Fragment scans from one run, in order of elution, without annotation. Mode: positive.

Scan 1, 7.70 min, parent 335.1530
TOP (above 50% of base peak) at m/z 170.996, 317.177.
HIGH (15-50%) at m/z 149.065, 153.992, 166.997, 174.991, 185.008, 189.008, 318.178, 333.148.

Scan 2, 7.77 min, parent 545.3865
TOP (above 50% of base peak) at m/z 317.179, 335.190.
MID (4-15%) at m/z 146.995, 184.077, 318.182, 336.191, 337.194, 341.299, 431.020, 528.484.

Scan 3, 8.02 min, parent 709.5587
TOP (above 50% of base peak) at m/z 353.266, 379.283.
HIGH (15-50%) at m/z 184.074, 354.269.
MID (4-15%) at m/z 361.203, 380.287, 381.283.
LOW (below 4%) at m/z 154.967, 185.101, 350.231.

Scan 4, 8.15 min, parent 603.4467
TOP (above 50% of base peak) at m/z 603.446.
LOW (below 4%) at m/z 320.202, 321.225, 325.216, 326.220, 337.207, 338.211, 339.199, 340.214, 358.268.

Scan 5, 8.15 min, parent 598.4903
TOP (above 50% of base peak) at m/z 337.207.
HIGH (15-50%) at m/z 319.195, 338.210, 355.217.
MID (4-15%) at m/z 177.112, 213.226, 239.104, 320.197, 339.208.
LOW (below 4%) at m/z 169.197.

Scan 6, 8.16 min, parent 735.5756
TOP (above 50% of base peak) at m/z 379.283.
HIGH (15-50%) at m/z 184.074, 380.284.
MID (4-15%) at m/z 185.079.
LOW (below 4%) at m/z 320.217, 337.201, 381.291, 422.794, 454.211, 733.557.

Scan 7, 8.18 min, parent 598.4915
TOP (above 50% of base peak) at m/z 337.206.
HIGH (15-50%) at m/z 319.198, 338.211, 355.214.
MID (4-15%) at m/z 89.061, 213.223, 301.276, 320.200.
LOW (below 4%) at m/z 177.114, 339.216.

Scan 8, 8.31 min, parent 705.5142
TOP (above 50% of base peak) at m/z 705.511.
HIGH (15-50%) at m/z 184.074.
LOW (below 4%) at m/z 185.077, 185.099, 257.245, 291.233, 319.193, 478.338, 502.332, 698.680.

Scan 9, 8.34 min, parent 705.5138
TOP (above 50% of base peak) at m/z 705.513.
HIGH (15-50%) at m/z 184.074.
LOW (below 4%) at m/z 98.985, 185.075, 221.134, 255.155, 337.280, 492.412, 515.242, 703.423.

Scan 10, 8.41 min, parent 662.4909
TOP (above 50% of base peak) at m/z 662.491.
LOW (below 4%) at m/z 137.132, 278.283, 283.185, 295.160, 302.212, 331.173, 405.223, 409.374, 423.315.

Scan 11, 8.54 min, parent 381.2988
TOP (above 50% of base peak) at m/z 170.995, 174.991, 185.012, 189.006.
HIGH (15-50%) at m/z 131.001, 149.009, 167.038, 191.001, 199.026, 203.022.

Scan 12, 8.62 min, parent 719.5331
TOP (above 50% of base peak) at m/z 577.520, 719.527.
HIGH (15-50%) at m/z 184.073, 578.525.
MID (4-15%) at m/z 239.239, 265.259, 282.282, 579.530.
LOW (below 4%) at m/z 308.301, 716.586.

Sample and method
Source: Homo sapiens
Mass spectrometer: maXis
Clinical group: healthy
Method: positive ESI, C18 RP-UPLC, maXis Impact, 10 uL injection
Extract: methanol-water (4:1)
Material: breast milk
